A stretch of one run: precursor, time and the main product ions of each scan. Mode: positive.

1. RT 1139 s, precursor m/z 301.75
mz_array = { 119.0833,123.0780,131.0851,133.0988,143.0831,145.1003,197.1293,211.1113,265.1154,265.1223 };
intensity_array = { 96,77,100,88,93,75,77,75,91,99 };

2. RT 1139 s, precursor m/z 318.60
mz_array = { 107.0830,119.0833,145.1003,157.1002,161.0914,161.0968,173.0940,255.1373,265.1177,265.1246 };
intensity_array = { 84,77,87,96,72,72,82,69,91,100 };

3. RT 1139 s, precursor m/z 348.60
mz_array = { 109.0650,133.1004,145.0986,157.1002,159.0789,161.0932,188.0913,188.0952,199.1093,329.1768 };
intensity_array = { 75,81,76,86,81,83,100,100,82,78 };

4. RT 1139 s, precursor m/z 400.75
mz_array = { 106.0280,145.0867,162.1159,188.0932,189.0939,213.0331,214.0342 };
intensity_array = { 12,2,4,100,6,27,3 };

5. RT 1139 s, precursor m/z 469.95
mz_array = { 184.0964,252.0410,278.0194,278.0240,437.1854,439.1278,441.1866,445.1884,455.1998,457.1819 };
intensity_array = { 26,11,100,87,12,13,14,12,12,10 };

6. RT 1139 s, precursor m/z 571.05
mz_array = { 515.2072,515.2358,517.2486,519.2109,519.2333,525.1876,535.2249,540.2742,540.2873,543.2020 };
intensity_array = { 100,83,83,93,79,87,82,90,92,84 };

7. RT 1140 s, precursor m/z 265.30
mz_array = { 105.0675,119.0818,119.0848,131.0851,143.0831,145.1002,155.0831,157.1002,159.1143,173.0940 };
intensity_array = { 94,83,84,71,95,80,73,100,77,84 };

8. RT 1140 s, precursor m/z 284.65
mz_array = { 105.0689,119.0818,119.0848,131.0851,132.0642,143.0847,157.0984,160.0578,160.0614,171.1141 };
intensity_array = { 100,75,80,77,75,64,75,66,66,62 };

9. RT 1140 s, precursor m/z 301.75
mz_array = { 105.0675,119.0833,133.0988,143.0847,145.1002,147.0788,157.0967,157.1002,169.0963,201.0892 };
intensity_array = { 81,78,74,100,78,72,85,74,68,70 };

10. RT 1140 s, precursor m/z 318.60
mz_array = { 105.0689,119.0833,145.1002,157.0967,157.1002,159.1143,161.0932,173.0940,175.1113,227.1058 };
intensity_array = { 82,100,85,87,74,70,79,74,79,75 };

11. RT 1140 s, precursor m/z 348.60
mz_array = { 131.0851,133.0988,135.0772,143.0847,157.0984,173.0940,175.1094,183.1167,185.0939,239.1060 };
intensity_array = { 86,100,92,84,97,92,99,85,91,86 };

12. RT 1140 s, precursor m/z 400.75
mz_array = { 106.0266,109.0620,135.0772,162.1105,188.0932,189.0900,189.0958,213.0290,214.0342,265.1223 };
intensity_array = { 11,3,3,4,100,7,6,24,3,3 };

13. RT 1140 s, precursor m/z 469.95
mz_array = { 184.0964,278.0170,441.1866,443.2000,445.1824,445.2091,457.1968,459.1952,459.2072,461.1769 };
intensity_array = { 33,100,20,25,20,20,26,23,19,20 };

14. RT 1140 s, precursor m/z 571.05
mz_array = { 513.2111,515.1912,515.2039,515.2198,519.2108,519.2396,525.2455,540.2872,541.1654,557.2202 };
intensity_array = { 100,81,89,84,82,79,84,82,79,84 };

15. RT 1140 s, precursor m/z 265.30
mz_array = { 105.0689,119.0803,119.0833,131.0819,143.0831,145.0968,145.1002,155.0831,157.0967,169.0982 };
intensity_array = { 100,76,89,90,82,72,80,80,72,75 };

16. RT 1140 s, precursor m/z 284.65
mz_array = { 105.0689,107.0845,119.0848,132.0658,143.0831,143.0864,145.0985,157.0984,173.0940,185.0959 };
intensity_array = { 77,62,100,80,64,62,73,78,65,69 };

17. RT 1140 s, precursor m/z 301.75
mz_array = { 105.0675,109.0620,119.0803,119.0848,131.0835,143.0847,157.0967,157.1002,159.1161,185.0959 };
intensity_array = { 78,64,61,68,66,77,100,63,67,68 };

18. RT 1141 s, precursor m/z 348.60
mz_array = { 105.0675,109.0635,119.0833,145.1002,149.0930,159.0771,161.0950,173.0958,187.1106,331.1563 };
intensity_array = { 72,77,100,86,79,79,77,86,72,73 };

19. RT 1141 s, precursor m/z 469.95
mz_array = { 278.0193,278.0287,439.1631,443.1823,445.1854,455.2088,457.1788,457.1848,457.2118,459.1892 };
intensity_array = { 100,50,43,40,40,52,46,42,40,54 };

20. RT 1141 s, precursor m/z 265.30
mz_array = { 105.0674,119.0833,129.0660,131.0851,135.0788,143.0830,143.0864,145.1002,157.0984,161.0932 };
intensity_array = { 79,100,56,72,60,84,59,74,67,57 };

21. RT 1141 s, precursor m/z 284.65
mz_array = { 105.0674,105.0703,119.0818,119.0848,131.0851,132.0642,145.0968,157.0966,157.1001,159.1179 };
intensity_array = { 74,64,64,70,100,79,71,78,66,64 };

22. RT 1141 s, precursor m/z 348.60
mz_array = { 105.0689,119.0848,123.0780,131.0851,135.0788,143.0830,157.1001,161.0932,173.0921,211.1093 };
intensity_array = { 78,99,86,80,86,81,79,77,90,100 };

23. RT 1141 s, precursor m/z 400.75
mz_array = { 106.0266,109.0620,123.0796,135.0788,188.0913,213.0310,373.1611,373.1692,373.1909,387.1783 };
intensity_array = { 19,19,20,20,100,34,22,20,19,20 };

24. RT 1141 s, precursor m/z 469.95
mz_array = { 135.0788,278.0146,278.0193,445.1853,447.1899,447.2226,451.1889,455.2027,457.1817,459.2011 };
intensity_array = { 78,98,100,89,86,83,83,77,81,82 };

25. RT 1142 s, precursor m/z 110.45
mz_array = { 55.9336,56.9408,57.9346,58.0639,59.0728,62.9275,72.9354,77.0380,81.9364,91.0520 };
intensity_array = { 81,16,27,100,29,12,32,22,71,16 };

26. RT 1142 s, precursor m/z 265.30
mz_array = { 105.0660,119.0833,129.0676,131.0835,133.0987,142.0772,143.0830,145.1002,157.0984,159.1143 };
intensity_array = { 97,94,69,86,75,69,96,91,100,68 };

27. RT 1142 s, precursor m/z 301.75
mz_array = { 105.0660,105.0689,119.0818,131.0835,133.1020,143.0813,143.0847,157.0984,157.1019,173.0921 };
intensity_array = { 80,79,87,94,100,77,75,93,79,79 };

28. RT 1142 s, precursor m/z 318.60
mz_array = { 119.0833,135.0771,143.0830,145.0985,155.0831,157.0966,169.0981,171.1141,173.0921,175.0759 };
intensity_array = { 98,73,76,100,77,77,69,71,69,72 };

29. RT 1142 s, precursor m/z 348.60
mz_array = { 105.0689,107.0830,119.0833,133.0987,135.0788,157.0966,161.0932,173.0977,199.1092,215.1056 };
intensity_array = { 73,71,100,71,84,71,81,71,86,73 };

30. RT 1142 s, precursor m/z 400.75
mz_array = { 109.0635,123.0780,135.0788,157.1001,188.0893,188.0990,375.1679,385.1616,387.1755,391.1719 };
intensity_array = { 51,58,47,48,100,56,48,48,49,59 };

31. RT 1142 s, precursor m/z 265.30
mz_array = { 105.0675,119.0833,131.0835,135.0788,143.0848,145.0969,145.1020,155.0849,157.1002,169.1000 };
intensity_array = { 65,100,75,58,72,61,67,56,88,76 };

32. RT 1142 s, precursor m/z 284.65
mz_array = { 105.0675,105.0704,119.0849,131.0851,132.0642,135.0805,143.0814,143.0848,145.0986,157.1002 };
intensity_array = { 92,85,82,73,82,82,75,82,100,91 };

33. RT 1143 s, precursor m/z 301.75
mz_array = { 105.0689,109.0635,119.0849,121.1003,131.0819,145.0969,157.0984,159.1126,161.0933,173.0940 };
intensity_array = { 79,87,89,100,93,83,90,100,79,88 };

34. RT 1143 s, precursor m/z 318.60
mz_array = { 105.0675,107.0845,119.0833,121.0601,143.0831,145.1003,157.0967,159.0790,159.1144,183.1129 };
intensity_array = { 65,57,64,57,60,58,72,58,100,63 };

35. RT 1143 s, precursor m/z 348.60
mz_array = { 107.0831,109.0635,119.0849,123.0812,133.1004,149.0947,157.0967,157.1002,173.0940,199.1093 };
intensity_array = { 86,92,96,85,84,88,93,88,98,100 };

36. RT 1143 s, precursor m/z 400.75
mz_array = { 119.0833,135.0788,145.1003,188.0914,373.1613,375.1572,375.1735,377.1748,389.1727,389.2447 };
intensity_array = { 90,57,54,100,58,56,56,61,59,67 };

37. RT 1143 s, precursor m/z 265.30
mz_array = { 105.0675,119.0833,129.0677,131.0835,143.0848,145.0986,155.0831,157.0984,171.1160,173.0922 };
intensity_array = { 87,100,87,68,81,99,70,97,64,65 };

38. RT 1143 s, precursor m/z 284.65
mz_array = { 105.0689,107.0845,119.0833,131.0819,132.0642,145.0986,157.0984,160.0579,171.1142,173.0940 };
intensity_array = { 100,63,75,71,94,87,74,68,70,61 };

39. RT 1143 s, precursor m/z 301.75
mz_array = { 105.0675,105.0704,119.0849,131.0819,131.0851,143.0831,157.0949,157.0984,171.1160,197.0958 };
intensity_array = { 68,96,100,75,95,78,70,98,69,66 };

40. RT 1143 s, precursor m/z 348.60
mz_array = { 105.0689,107.0845,119.0833,133.1004,135.0788,157.0967,161.0933,171.1142,187.1107,213.1233 };
intensity_array = { 100,80,98,80,90,86,92,86,80,97 };

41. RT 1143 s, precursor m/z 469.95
mz_array = { 435.2004,443.1971,443.2031,445.1825,447.1931,447.2020,457.2149,459.1743,459.1863,461.1740 };
intensity_array = { 85,76,73,74,88,78,100,80,81,83 };

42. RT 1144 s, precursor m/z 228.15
mz_array = { 91.0534,105.0689,115.0521,119.0834,128.0601,131.0835,131.0868,133.0988,143.0848,214.0857 };
intensity_array = { 97,100,59,81,59,70,59,60,66,65 };

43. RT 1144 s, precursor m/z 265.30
mz_array = { 105.0675,119.0849,131.0852,133.0988,143.0831,145.0986,145.1020,157.0985,157.1020,171.1160 };
intensity_array = { 94,100,73,61,76,71,59,95,75,61 };

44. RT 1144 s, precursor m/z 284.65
mz_array = { 105.0675,119.0834,131.0835,132.0626,143.0814,145.0969,145.1020,157.0985,161.0933,173.0959 };
intensity_array = { 84,81,68,69,66,95,75,100,97,69 };

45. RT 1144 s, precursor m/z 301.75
mz_array = { 105.0661,107.0831,119.0834,119.0864,123.0797,131.0852,135.0805,143.0831,157.0967,157.1003 };
intensity_array = { 86,97,100,84,78,87,89,84,94,95 };

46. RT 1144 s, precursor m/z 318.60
mz_array = { 119.0849,143.0831,145.1003,147.0805,157.0985,159.0790,173.0941,187.1088,197.1214,315.1548 };
intensity_array = { 86,100,76,72,82,73,81,74,72,80 };

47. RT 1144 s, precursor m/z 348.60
mz_array = { 109.0636,119.0849,133.1004,135.0789,157.0985,159.0790,161.0951,173.0959,189.0881,211.1114 };
intensity_array = { 80,100,78,81,96,82,86,87,77,78 };

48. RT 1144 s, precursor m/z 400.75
mz_array = { 133.0988,135.0789,159.1144,191.1031,199.1113,373.1640,385.1618,389.1922,389.1977,389.2503 };
intensity_array = { 88,91,100,97,94,91,90,100,86,99 };

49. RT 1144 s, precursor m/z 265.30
mz_array = { 105.0675,119.0818,119.0864,131.0835,133.1004,143.0831,145.0986,155.0849,157.0985,171.1160 };
intensity_array = { 83,100,72,73,67,86,74,64,90,78 };

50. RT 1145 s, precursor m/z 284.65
mz_array = { 105.0704,119.0834,131.0835,132.0643,143.0814,145.1003,157.1003,160.0579,161.0951,171.1124 };
intensity_array = { 95,100,70,71,72,69,74,83,62,67 };

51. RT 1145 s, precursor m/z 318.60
mz_array = { 105.0675,123.0812,145.1003,157.0985,157.1020,161.0951,173.0922,213.1275,227.1398,253.1209 };
intensity_array = { 79,71,93,100,94,77,78,75,85,73 };

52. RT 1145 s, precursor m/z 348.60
mz_array = { 107.0831,109.0621,119.0834,123.0781,135.0789,145.0631,145.1003,157.0967,173.0941,201.1251 };
intensity_array = { 64,61,100,75,75,62,76,66,63,60 };

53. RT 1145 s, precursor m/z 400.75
mz_array = { 109.0650,135.0789,173.0922,173.0978,175.1095,225.1279,387.1758,387.1813,389.2476,389.2531 };
intensity_array = { 87,86,82,100,84,81,81,89,97,99 };

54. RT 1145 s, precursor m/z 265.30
mz_array = { 105.0690,119.0834,129.0677,131.0852,143.0831,145.1003,155.0832,157.0968,157.1003,173.0922 };
intensity_array = { 79,84,70,63,100,72,65,84,69,72 };

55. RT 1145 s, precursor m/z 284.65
mz_array = { 105.0690,107.0831,119.0819,119.0849,131.0836,132.0627,132.0659,157.0985,159.0772,171.1142 };
intensity_array = { 77,63,70,66,65,100,64,62,63,65 };

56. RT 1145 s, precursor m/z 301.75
mz_array = { 105.0661,105.0690,107.0846,119.0834,131.0836,135.0789,145.0986,157.0985,171.1142,173.0922 };
intensity_array = { 64,82,74,100,83,65,68,94,66,65 };

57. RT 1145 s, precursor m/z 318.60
mz_array = { 105.0675,119.0803,131.0820,145.1003,147.0788,157.0985,159.1127,159.1162,211.1115,213.1254 };
intensity_array = { 75,74,62,72,65,100,65,73,62,62 };

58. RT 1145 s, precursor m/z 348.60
mz_array = { 109.0621,119.0849,123.0781,157.1003,171.1124,173.0941,187.1107,199.1113,211.1115,241.1183 };
intensity_array = { 90,90,99,92,86,95,100,88,98,86 };

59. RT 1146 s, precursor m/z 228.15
mz_array = { 91.0520,91.0547,105.0690,119.0834,128.0617,129.0661,131.0836,143.0831,199.0638,214.0857 };
intensity_array = { 73,63,100,83,58,61,68,64,72,93 };

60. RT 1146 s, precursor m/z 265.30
mz_array = { 105.0675,119.0834,129.0677,131.0852,133.0988,143.0831,145.1003,157.1003,169.0964,183.1149 };
intensity_array = { 95,84,64,65,62,89,88,100,66,62 };

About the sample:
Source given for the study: Water
Run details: material: drinking water passive sampler extract; method: in-house method, reversed-phase LC-HRMS
MassIVE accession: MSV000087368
